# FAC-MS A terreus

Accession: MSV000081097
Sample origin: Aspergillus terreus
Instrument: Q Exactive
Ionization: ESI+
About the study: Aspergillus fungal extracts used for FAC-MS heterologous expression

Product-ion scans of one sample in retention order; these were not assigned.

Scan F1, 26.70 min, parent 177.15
M/Z	59.050	95.086	107.086	121.102	128.951	149.024	150.027
Abundance	78	3	3	5	4	100	6

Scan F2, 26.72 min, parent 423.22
M/Z	124.040	190.087	244.134	258.149	301.191	367.165
Abundance	19	17	100	7	25	37

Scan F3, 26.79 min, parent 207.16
M/Z	59.050	73.066	84.960	102.971	120.081	120.981	125.987	143.997	149.024	150.027	166.087
Abundance	6	100	43	14	14	4	23	8	5	3	6

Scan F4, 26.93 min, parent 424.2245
M/Z	124.040	190.087	244.134	245.137	301.192	367.165	368.169
Abundance	22	18	100	10	7	35	5

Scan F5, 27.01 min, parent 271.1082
M/Z	81.071	95.086	106.029	128.951	158.962	192.139	209.118	211.043	225.067	225.103	226.106	271.108
Abundance	4	4	4	4	5	10	5	5	5	100	7	92

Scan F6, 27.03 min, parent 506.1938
M/Z	166.050	198.076	225.066	226.070	309.124
Abundance	10	3	100	7	17

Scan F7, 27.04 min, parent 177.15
M/Z	59.050	121.102	128.951	149.024	150.027
Abundance	77	5	4	100	6

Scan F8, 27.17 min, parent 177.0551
M/Z	59.050	95.086	121.102	128.951	149.024	150.027
Abundance	76	3	5	4	100	6

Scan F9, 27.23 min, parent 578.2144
M/Z	121.029	243.102	265.087	277.086	291.138	293.082	319.133	337.143	347.128	365.139	366.142
Abundance	40	7	5	4	8	4	14	4	16	100	12

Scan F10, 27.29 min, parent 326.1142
M/Z	98.985	149.024	162.055	219.134	249.066	250.069	281.092	309.087	310.091
Abundance	40	4	4	3	41	3	12	100	8

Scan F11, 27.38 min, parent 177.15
M/Z	59.050	121.102	128.951	149.024	150.027
Abundance	80	5	4	100	7

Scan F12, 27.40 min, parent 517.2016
M/Z	232.121	242.118	244.134	258.149	272.153	287.176	300.184	301.192	302.195	317.186	469.181	484.205
Abundance	5	3	5	9	3	20	52	100	10	6	3	20

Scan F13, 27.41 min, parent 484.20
M/Z	230.118	244.134	258.149	300.184	301.191
Abundance	7	100	14	3	21

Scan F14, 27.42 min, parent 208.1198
M/Z	59.050	73.066	84.960	101.060	102.971	120.981	125.987	143.997	149.045	193.096	208.120
Abundance	2	8	49	2	14	5	25	8	2	2	100

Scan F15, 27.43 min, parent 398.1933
M/Z	72.082	116.071	137.024	159.077	198.124	208.097	213.124	230.150	231.154	245.150	262.177
Abundance	12	5	21	6	39	3	16	100	7	4	20

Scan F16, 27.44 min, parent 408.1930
M/Z	72.082	97.065	120.045	149.024	196.076	214.087	216.102	228.102	231.113	249.066	285.160	286.163	351.134	352.138	354.098	390.075	408.193
Abundance	3	4	5	12	10	4	5	16	9	5	94	13	36	4	9	6	100

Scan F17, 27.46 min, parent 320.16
M/Z	130.087	157.050	160.076	169.076	196.112	214.123	215.126	223.123	230.093	231.096	241.134	249.067	267.113	284.140	285.124	285.147	303.077
Abundance	4	6	5	19	9	74	7	4	100	8	8	5	4	20	10	9	6

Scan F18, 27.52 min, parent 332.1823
M/Z	72.082	91.055	98.985	114.092	118.087	144.066	155.118	187.108	198.124	230.150	240.134	258.145	259.149	296.140
Abundance	50	4	4	5	3	9	3	3	28	6	4	100	7	4

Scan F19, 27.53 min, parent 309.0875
M/Z	59.050	221.071	249.066	250.070	281.092	309.087
Abundance	4	5	100	9	16	73

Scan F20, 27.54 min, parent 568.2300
M/Z	86.097	100.076	210.077	213.124	223.144	225.066	226.070	327.134	328.137
Abundance	4	3	7	5	9	49	4	100	11

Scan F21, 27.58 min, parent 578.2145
M/Z	121.029	152.071	243.102	265.086	291.139	319.133	337.144	347.128	348.131	365.138	366.142
Abundance	35	5	12	8	5	12	5	47	6	100	13

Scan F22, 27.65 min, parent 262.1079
M/Z	59.050	172.040	173.043	184.076	186.055	190.050	198.092	216.102	226.087
Abundance	3	100	6	16	30	11	11	4	7

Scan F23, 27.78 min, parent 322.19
M/Z	56.050	74.061	157.050	215.126	231.096	249.066	250.070	275.082	304.108
Abundance	16	100	13	4	5	29	3	4	22

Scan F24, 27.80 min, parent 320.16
M/Z	160.076	169.076	196.113	214.123	215.127	223.124	230.093	231.096	241.134	249.066	257.129	267.113	284.140	285.125	285.147	303.077
Abundance	5	19	7	76	8	4	100	9	9	5	3	4	21	3	9	5

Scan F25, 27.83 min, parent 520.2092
M/Z	180.066	225.066	226.069	299.062	309.124
Abundance	19	100	8	4	19

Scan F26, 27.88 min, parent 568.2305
M/Z	210.076	225.066	226.070	327.134	328.137
Abundance	7	52	4	100	11

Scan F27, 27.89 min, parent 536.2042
M/Z	106.029	120.045	149.045	196.061	225.066	226.070	281.052	295.108	299.062	309.123	344.976
Abundance	7	3	4	14	100	7	7	4	10	22	3

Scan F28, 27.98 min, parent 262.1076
M/Z	172.040	173.043	184.076	186.055	190.050	198.092	226.087
Abundance	100	6	13	12	10	10	6

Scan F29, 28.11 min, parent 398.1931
M/Z	72.082	116.071	137.024	159.077	194.082	198.124	213.124	230.150	231.154	245.150	262.177	324.156	366.166
Abundance	7	7	25	5	10	88	20	100	5	12	30	10	4

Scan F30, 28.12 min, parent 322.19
M/Z	56.050	74.061	157.050	249.066	250.070	275.082	304.108	305.110
Abundance	15	100	10	24	4	3	20	3

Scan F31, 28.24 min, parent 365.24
M/Z	98.061	116.071	121.029	224.103	256.129	257.133	288.156
Abundance	14	4	10	22	100	7	7

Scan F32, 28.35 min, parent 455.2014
M/Z	98.097	167.016	185.027	200.107	214.123	215.126	228.139	244.134	245.137	271.181
Abundance	3	6	5	13	100	8	4	14	4	19

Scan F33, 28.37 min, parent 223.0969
M/Z	105.070	113.964	119.050	141.959	149.024	150.027	151.039	163.039	177.055	223.097
Abundance	3	3	4	4	100	4	3	5	13	14

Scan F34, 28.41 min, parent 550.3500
M/Z	210.076	225.066	226.070	309.124
Abundance	30	100	10	20

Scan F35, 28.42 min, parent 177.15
M/Z	59.050	121.102	149.024	150.027
Abundance	79	5	100	7

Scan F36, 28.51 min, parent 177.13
M/Z	59.050	107.086	121.102	128.951	149.024	150.027	159.117	177.128
Abundance	81	3	6	3	100	7	5	38

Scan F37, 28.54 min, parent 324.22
M/Z	57.071	59.050	69.071	95.086	101.060	149.024	191.107	196.112	198.128	235.087	249.066	260.129	261.043	263.082	264.085	268.108	278.093	279.096	280.099	307.072	308.075
Abundance	9	4	6	4	4	67	7	17	9	7	6	4	4	28	4	23	100	65	5	29	5

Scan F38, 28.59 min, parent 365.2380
M/Z	98.061	116.071	224.103	256.130	257.133	288.156
Abundance	14	4	23	100	7	7

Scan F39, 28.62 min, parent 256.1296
M/Z	98.061	99.064	163.076	213.124	224.103	256.130
Abundance	100	3	3	4	12	37

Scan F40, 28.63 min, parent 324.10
M/Z	146.024	149.023	235.087	249.066	263.082	264.085	268.108	278.093	279.077	279.096	307.071	308.075
Abundance	4	16	19	3	98	9	4	43	10	13	100	11
